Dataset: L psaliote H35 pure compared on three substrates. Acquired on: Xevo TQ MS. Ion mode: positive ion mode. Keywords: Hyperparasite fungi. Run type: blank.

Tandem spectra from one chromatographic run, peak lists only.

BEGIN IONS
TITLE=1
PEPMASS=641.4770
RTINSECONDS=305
110.060 100
600.558 69
173.081 50
600.444 49
610.300 38
600.472 38
435.372 37
409.139 36
569.356 35
135.046 35
275.112 35
624.679 32
497.278 32
623.432 30
275.240 30
309.143 29
249.150 28
561.451 26
END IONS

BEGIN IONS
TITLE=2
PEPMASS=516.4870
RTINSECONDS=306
276.268 100
262.253 84
277.079 22
135.125 18
474.366 16
161.127 15
176.069 15
147.117 15
498.235 14
219.079 13
477.337 12
277.267 12
492.365 12
193.099 11
506.221 11
430.220 10
282.112 10
416.854 10
END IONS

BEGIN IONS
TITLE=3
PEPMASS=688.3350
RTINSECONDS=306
623.368 100
422.155 87
409.132 86
587.339 83
389.345 82
373.142 80
460.663 78
502.339 75
646.343 75
646.392 75
375.217 72
81.068 68
249.126 68
646.469 68
504.384 63
133.085 61
648.393 61
279.173 59
END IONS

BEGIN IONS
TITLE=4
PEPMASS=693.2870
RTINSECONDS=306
262.250 100
262.265 99
653.381 81
481.175 72
263.262 69
599.171 63
496.447 59
602.546 59
652.202 46
309.097 44
497.450 42
163.043 41
655.417 38
293.160 38
223.132 37
514.398 37
647.270 37
518.149 35
END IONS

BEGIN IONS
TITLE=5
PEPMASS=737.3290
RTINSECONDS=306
435.081 100
685.253 81
424.138 61
524.681 61
202.874 57
531.015 51
543.469 48
665.342 48
288.977 47
289.124 45
441.244 44
695.405 42
522.469 42
525.353 42
680.937 42
701.526 42
658.173 41
622.642 39
END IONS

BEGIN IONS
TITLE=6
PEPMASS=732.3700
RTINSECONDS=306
621.839 100
678.424 95
544.235 83
143.091 79
184.070 73
111.047 62
309.103 60
289.131 59
608.881 58
470.352 56
275.166 55
716.437 54
690.418 51
584.992 50
181.104 50
689.509 47
303.675 46
525.183 46
END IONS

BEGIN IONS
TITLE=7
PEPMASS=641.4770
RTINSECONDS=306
601.464 100
309.174 81
611.151 65
607.945 63
243.025 63
600.453 62
627.912 57
310.125 54
607.452 52
623.278 49
265.033 47
310.948 46
538.104 44
494.939 39
362.270 38
448.778 38
310.158 38
595.194 38
END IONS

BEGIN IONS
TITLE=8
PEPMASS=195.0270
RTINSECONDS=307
138.065 100
113.964 10
139.070 9
110.071 8
116.977 6
115.964 4
END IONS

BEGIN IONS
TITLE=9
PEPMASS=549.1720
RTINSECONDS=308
503.155 100
481.172 26
265.067 23
504.156 22
477.124 19
294.282 17
263.091 14
338.230 13
311.097 11
195.052 10
430.142 8
434.177 8
316.774 8
509.360 8
351.318 8
508.676 8
309.083 7
292.054 7
END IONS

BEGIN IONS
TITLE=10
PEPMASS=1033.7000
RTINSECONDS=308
771.258 100
397.362 73
879.131 65
703.296 62
877.434 54
718.870 48
844.326 45
907.254 44
541.046 43
721.202 43
516.291 40
647.099 40
1003.517 40
691.136 37
594.696 36
885.428 36
891.366 36
988.357 36
END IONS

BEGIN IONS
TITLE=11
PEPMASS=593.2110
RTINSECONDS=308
547.179 100
225.146 96
477.119 84
402.780 60
546.320 59
511.720 55
311.111 46
570.909 46
155.070 45
197.138 45
555.314 44
496.946 43
283.994 40
408.279 40
513.297 39
305.062 38
147.071 37
573.303 34
END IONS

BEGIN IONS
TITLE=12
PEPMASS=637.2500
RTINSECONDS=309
504.804 100
605.406 46
595.428 45
341.214 33
259.962 24
215.097 23
355.138 21
143.085 21
319.194 20
481.172 20
89.059 20
596.382 19
606.429 19
298.163 18
602.517 18
325.134 16
336.226 16
335.170 16
END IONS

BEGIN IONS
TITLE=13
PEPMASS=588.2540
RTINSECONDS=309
309.096 100
265.073 75
310.093 35
488.275 20
586.505 14
193.047 13
155.071 12
245.103 12
263.101 11
266.063 10
222.043 7
488.250 7
550.276 7
563.311 7
504.152 7
193.030 6
157.078 6
525.205 6
END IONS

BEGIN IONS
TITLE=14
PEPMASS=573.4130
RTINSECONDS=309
531.316 100
253.197 93
557.394 93
377.317 84
449.291 63
449.263 44
532.317 43
277.144 35
423.249 32
407.214 30
295.169 29
81.069 29
226.160 28
346.294 28
353.178 28
163.983 27
531.346 26
394.175 26
END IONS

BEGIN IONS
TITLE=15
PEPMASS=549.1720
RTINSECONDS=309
490.837 100
504.151 85
382.070 74
503.139 66
69.064 61
509.351 60
121.063 51
184.072 41
317.021 37
225.161 36
295.165 36
310.104 36
463.011 36
503.172 35
509.311 34
533.395 32
349.241 30
197.132 27
END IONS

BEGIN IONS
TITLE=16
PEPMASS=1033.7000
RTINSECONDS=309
670.067 100
395.318 97
619.358 73
1013.564 53
405.142 49
867.076 43
803.673 38
943.092 38
491.120 33
911.313 33
634.182 32
663.102 31
415.391 30
557.178 30
994.464 25
717.707 24
842.786 24
388.013 23
END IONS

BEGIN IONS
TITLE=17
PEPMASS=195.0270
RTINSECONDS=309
138.066 100
110.072 10
113.965 9
139.071 6
116.977 4
106.991 4
END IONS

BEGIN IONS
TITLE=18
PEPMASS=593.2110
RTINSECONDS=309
554.289 100
267.172 58
277.200 48
555.362 48
105.076 48
547.174 42
466.255 38
239.146 36
519.015 36
295.179 34
513.297 33
293.158 33
183.110 33
199.077 31
356.212 31
267.131 29
316.206 28
191.940 28
END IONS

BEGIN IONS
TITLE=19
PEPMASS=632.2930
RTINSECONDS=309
309.096 100
593.417 94
265.067 42
289.124 38
310.096 31
594.412 29
281.085 26
140.032 24
496.350 24
279.161 22
613.427 19
553.299 18
281.105 17
155.175 16
482.167 16
148.120 14
630.552 13
481.187 12
END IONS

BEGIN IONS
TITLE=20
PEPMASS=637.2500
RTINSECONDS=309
159.111 100
601.528 72
591.204 58
193.104 57
175.044 56
363.062 56
467.668 55
124.015 54
247.208 53
595.424 48
606.260 48
555.378 47
263.150 43
498.315 42
249.252 42
377.082 40
298.113 38
421.827 38
END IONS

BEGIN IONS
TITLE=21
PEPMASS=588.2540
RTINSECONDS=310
309.095 100
265.074 31
266.075 22
571.373 19
245.095 13
192.108 12
385.171 12
340.984 12
409.151 11
221.059 10
310.101 10
544.288 9
488.254 9
295.172 9
331.207 9
488.280 8
86.093 8
441.094 7
END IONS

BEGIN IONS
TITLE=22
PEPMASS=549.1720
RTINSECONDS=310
549.164 100
509.364 29
461.214 18
504.136 18
311.162 14
465.024 12
503.146 12
503.173 11
507.302 10
259.236 9
418.173 9
508.224 9
359.996 8
371.163 8
213.001 8
109.106 8
277.267 8
403.088 8
END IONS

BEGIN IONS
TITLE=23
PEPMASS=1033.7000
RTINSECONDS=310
599.502 100
940.279 56
589.988 48
880.146 33
483.008 33
683.549 33
622.495 32
922.463 31
602.533 31
711.185 30
746.882 29
521.354 24
1031.521 24
665.167 22
464.423 21
516.858 21
465.050 20
584.332 20
END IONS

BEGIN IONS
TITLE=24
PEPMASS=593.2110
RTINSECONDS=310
547.182 100
121.024 55
554.308 53
513.306 43
585.307 41
267.177 37
295.168 35
349.170 34
313.179 33
542.305 32
531.317 32
493.216 30
356.797 29
521.189 27
512.313 27
269.153 26
513.268 26
285.064 25
END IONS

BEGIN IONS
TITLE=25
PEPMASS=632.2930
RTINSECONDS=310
593.409 100
309.098 75
310.110 49
503.762 41
594.418 41
265.065 36
593.434 31
265.078 26
155.072 26
281.094 23
289.007 21
243.195 20
313.189 17
193.049 15
117.090 14
525.197 13
193.034 12
587.379 12
END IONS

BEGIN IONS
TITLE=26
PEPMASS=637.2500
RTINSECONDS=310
595.418 100
500.296 79
469.080 69
320.232 64
326.209 57
184.072 54
595.382 50
279.010 49
196.973 45
313.194 41
169.095 40
145.063 39
201.159 34
411.002 32
591.876 30
346.157 28
507.120 28
618.473 28
END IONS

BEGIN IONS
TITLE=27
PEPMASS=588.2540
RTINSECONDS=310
309.094 100
265.070 79
463.934 45
545.292 28
191.085 26
576.029 23
506.269 23
254.039 22
281.120 21
155.070 18
488.272 18
420.892 17
484.334 17
553.307 17
257.198 16
289.135 16
457.201 16
96.086 16
END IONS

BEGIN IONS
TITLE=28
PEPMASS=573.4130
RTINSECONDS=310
531.309 100
449.265 52
377.316 51
277.145 39
532.309 24
228.154 24
449.281 23
160.118 23
557.400 23
405.277 22
267.173 21
278.141 21
171.122 20
147.120 19
555.389 19
532.359 19
337.290 19
532.407 18
END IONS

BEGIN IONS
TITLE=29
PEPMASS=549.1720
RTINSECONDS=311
489.234 100
509.356 79
189.106 77
481.182 61
509.284 57
184.071 56
171.113 54
331.933 52
422.221 52
305.051 44
441.181 42
529.845 40
502.208 40
424.132 39
241.125 38
433.023 37
155.080 36
530.498 36
END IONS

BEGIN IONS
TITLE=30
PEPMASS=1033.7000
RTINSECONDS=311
775.410 100
981.708 79
502.321 74
608.064 72
545.272 60
649.595 54
599.500 50
377.321 47
240.174 46
963.450 46
406.095 44
330.083 42
557.750 40
672.748 40
411.321 39
511.449 38
544.125 38
716.289 36
END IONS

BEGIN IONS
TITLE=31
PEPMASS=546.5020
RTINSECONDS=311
252.225 100
276.273 90
528.473 80
336.286 75
510.474 59
357.410 53
221.975 53
276.250 49
330.138 48
530.748 48
54.050 42
277.265 42
330.276 39
256.095 37
95.085 36
184.066 35
511.475 35
514.562 35
END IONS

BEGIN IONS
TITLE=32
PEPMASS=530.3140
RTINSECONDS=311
309.094 100
265.067 40
489.956 39
271.012 36
470.160 25
407.410 21
111.042 21
177.006 20
276.263 20
400.934 19
199.144 19
450.455 19
511.120 19
312.844 19
287.962 18
277.258 17
410.760 17
225.006 17
END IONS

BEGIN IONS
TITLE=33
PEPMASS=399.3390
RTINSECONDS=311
319.194 100
315.094 56
265.189 40
109.066 38
317.181 36
199.157 32
318.944 26
319.829 24
183.985 23
381.290 22
250.118 21
338.788 21
375.198 21
366.167 20
256.090 19
342.230 19
291.938 18
321.210 18
END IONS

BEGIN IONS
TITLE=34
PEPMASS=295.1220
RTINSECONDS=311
256.263 100
216.901 59
188.904 36
267.176 30
215.888 29
81.072 26
281.177 25
255.064 25
157.101 16
172.862 16
248.131 15
161.135 15
212.875 12
115.965 12
288.915 12
243.164 12
202.038 12
156.098 11
END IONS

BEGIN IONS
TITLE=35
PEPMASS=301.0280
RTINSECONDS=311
172.859 100
189.866 95
190.868 83
88.020 80
243.212 50
201.884 42
171.855 34
217.859 31
273.097 30
171.935 30
218.852 29
284.290 22
261.989 22
259.959 20
217.879 20
259.200 20
221.066 20
239.190 16
END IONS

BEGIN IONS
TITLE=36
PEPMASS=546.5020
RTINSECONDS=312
276.262 100
528.475 97
529.479 75
276.275 68
527.421 58
503.150 54
252.237 52
225.036 48
247.142 46
509.338 45
505.341 43
252.223 43
482.473 42
504.189 37
139.112 35
253.116 34
277.269 32
149.025 30
END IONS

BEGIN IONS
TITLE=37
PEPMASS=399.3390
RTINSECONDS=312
319.191 100
360.998 55
319.208 43
213.162 33
170.087 26
272.914 26
345.069 24
300.128 22
300.171 19
331.004 19
379.136 19
97.069 19
200.082 17
97.061 17
243.133 16
80.950 16
381.343 16
247.147 15
END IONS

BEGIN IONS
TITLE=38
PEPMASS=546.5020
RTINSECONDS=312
276.264 100
528.474 92
252.230 61
530.472 44
259.244 36
253.231 35
507.275 34
444.209 34
449.884 32
348.301 31
408.810 31
510.083 31
264.270 30
277.266 30
331.215 29
331.125 28
295.281 25
364.142 24
END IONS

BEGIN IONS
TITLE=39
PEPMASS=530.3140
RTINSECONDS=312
276.270 100
262.257 94
271.013 70
511.476 55
277.273 47
365.149 36
225.005 30
514.375 28
361.185 26
259.239 26
288.974 24
492.295 24
241.064 22
358.162 21
250.169 19
431.195 18
394.712 18
109.105 17
END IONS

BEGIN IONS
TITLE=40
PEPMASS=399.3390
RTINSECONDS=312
381.346 100
133.084 71
321.207 69
319.192 66
326.978 59
313.174 53
280.075 53
299.110 52
355.086 50
117.960 47
362.198 47
171.973 41
317.783 40
359.201 39
361.133 38
320.201 34
384.271 33
320.186 33
END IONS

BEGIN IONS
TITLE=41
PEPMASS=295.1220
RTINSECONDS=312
256.263 100
216.901 73
267.174 48
215.889 33
233.888 31
251.135 21
192.957 21
241.048 20
251.214 16
187.871 15
212.885 12
257.267 12
207.008 12
252.194 11
253.142 11
172.128 10
183.119 10
207.111 9
END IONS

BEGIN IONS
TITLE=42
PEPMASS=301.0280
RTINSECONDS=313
172.867 100
192.023 75
262.852 72
189.871 69
217.872 66
190.878 66
196.132 52
208.927 51
262.152 48
284.292 42
217.856 39
171.857 34
281.097 34
260.994 34
218.117 29
212.231 26
128.875 25
176.857 25
END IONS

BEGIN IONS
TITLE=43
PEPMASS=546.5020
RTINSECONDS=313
276.264 100
510.467 49
252.234 41
528.471 41
499.480 36
259.241 31
482.488 30
277.269 29
314.104 27
398.808 26
371.831 26
311.164 25
507.265 22
175.148 20
529.483 20
503.144 20
348.285 20
264.236 19
END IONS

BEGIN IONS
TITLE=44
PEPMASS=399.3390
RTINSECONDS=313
347.101 100
319.185 70
157.091 64
381.349 63
319.199 62
320.805 41
381.365 30
328.985 29
162.127 27
385.037 20
231.208 20
278.947 18
173.128 18
277.878 18
336.719 17
117.070 17
318.118 17
290.076 16
END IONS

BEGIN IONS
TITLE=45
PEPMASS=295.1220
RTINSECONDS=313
256.258 100
188.908 93
256.271 78
211.147 70
215.892 61
189.861 36
211.112 35
127.059 31
253.092 30
183.104 30
216.888 29
149.131 29
185.095 27
273.083 27
115.965 27
267.180 26
167.860 25
189.089 25
END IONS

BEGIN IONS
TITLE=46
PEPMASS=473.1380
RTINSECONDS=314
473.143 100
429.116 64
385.089 38
341.063 15
430.118 12
149.023 9
386.096 5
193.051 4
150.026 3
END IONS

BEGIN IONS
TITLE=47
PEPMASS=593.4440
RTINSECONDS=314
547.166 100
295.165 78
554.293 60
283.173 41
499.311 40
393.242 36
511.305 32
407.768 32
555.302 29
171.066 29
513.300 28
227.171 28
319.114 28
515.266 27
522.143 26
531.307 26
404.213 26
267.181 24
END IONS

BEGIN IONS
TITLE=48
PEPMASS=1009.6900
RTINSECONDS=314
271.131 100
776.289 90
555.424 54
653.314 43
578.109 39
184.072 36
907.149 36
905.020 31
318.153 28
577.598 28
309.174 27
599.502 26
488.170 22
504.351 22
964.717 21
863.165 21
502.336 20
555.029 20
END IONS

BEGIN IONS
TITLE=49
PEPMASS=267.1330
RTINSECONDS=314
228.235 100
129.038 91
81.071 67
126.086 54
202.018 52
141.998 51
212.117 44
175.996 40
194.048 38
227.012 33
231.118 33
250.177 30
143.085 28
155.058 27
221.194 26
227.095 26
225.094 24
182.871 24
END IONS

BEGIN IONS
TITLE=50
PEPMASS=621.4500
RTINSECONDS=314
322.895 100
344.136 88
583.310 76
537.358 70
309.142 68
299.134 63
389.172 60
539.805 53
213.059 51
467.006 49
67.054 48
370.034 47
489.001 47
239.002 45
105.074 44
504.351 44
379.116 43
296.000 42
END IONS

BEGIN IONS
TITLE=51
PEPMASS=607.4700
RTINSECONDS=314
265.072 100
567.997 90
502.325 84
579.133 78
221.087 77
309.095 75
577.636 75
311.203 57
294.159 52
222.977 52
265.163 51
267.171 47
266.196 46
319.191 45
285.033 44
177.085 44
569.024 41
355.073 41
END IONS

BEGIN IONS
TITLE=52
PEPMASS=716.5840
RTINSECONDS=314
575.502 100
576.506 75
577.521 19
672.501 16
337.270 13
678.449 12
672.464 11
263.235 10
577.501 10
403.211 9
81.069 8
677.443 8
651.404 8
406.321 8
673.485 7
677.396 7
453.131 7
599.396 7
END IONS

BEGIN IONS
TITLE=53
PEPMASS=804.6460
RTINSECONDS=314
621.473 100
623.498 85
621.498 83
622.487 78
747.491 75
745.477 61
568.347 60
647.366 51
599.502 49
669.686 36
502.333 29
135.998 29
617.934 28
489.000 26
583.282 26
689.859 25
768.494 24
601.500 24
END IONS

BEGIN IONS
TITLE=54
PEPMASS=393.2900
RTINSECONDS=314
173.096 100
174.100 10
213.126 10
145.101 5
171.081 4
END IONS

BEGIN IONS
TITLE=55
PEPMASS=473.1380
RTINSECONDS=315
473.144 100
429.119 78
385.090 33
149.020 16
386.092 15
341.067 12
430.119 12
193.045 9
149.030 8
432.243 7
429.297 6
409.117 5
175.038 4
363.163 4
216.036 3
335.169 3
431.123 3
383.222 3
END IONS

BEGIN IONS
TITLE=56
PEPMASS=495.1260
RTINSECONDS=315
495.125 100
480.366 30
208.985 30
461.871 27
298.025 25
410.905 23
355.076 22
236.150 20
314.676 19
235.989 18
393.113 18
390.051 18
480.451 18
145.024 18
455.136 17
441.252 16
95.089 15
346.675 13
END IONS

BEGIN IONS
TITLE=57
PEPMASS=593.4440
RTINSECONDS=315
513.309 100
554.312 73
313.181 65
460.301 58
159.083 33
593.446 32
109.103 32
133.105 31
559.154 31
229.191 30
555.312 30
268.179 29
283.170 28
256.100 27
444.750 26
514.325 26
113.060 25
315.182 25
END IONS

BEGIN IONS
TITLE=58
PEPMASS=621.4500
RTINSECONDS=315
521.422 100
621.445 61
210.073 49
442.391 49
335.160 44
366.150 42
217.102 39
263.087 38
451.787 37
470.955 37
276.243 36
349.141 36
207.063 35
83.085 34
603.431 34
282.987 33
147.117 29
149.995 29
END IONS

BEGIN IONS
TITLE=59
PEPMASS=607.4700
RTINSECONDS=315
309.097 100
266.989 53
306.191 52
590.412 50
589.413 48
259.128 40
163.042 37
161.134 35
248.968 35
526.319 33
396.291 32
309.180 28
265.079 26
195.081 25
89.062 24
313.156 23
119.088 23
524.847 23
END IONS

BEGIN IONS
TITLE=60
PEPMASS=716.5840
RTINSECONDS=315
575.501 100
576.503 19
577.505 15
672.495 14
672.522 8
672.722 7
541.611 7
263.247 7
400.971 7
502.320 6
334.100 6
676.187 6
673.765 5
453.175 5
364.278 5
269.069 5
673.509 5
670.470 5
END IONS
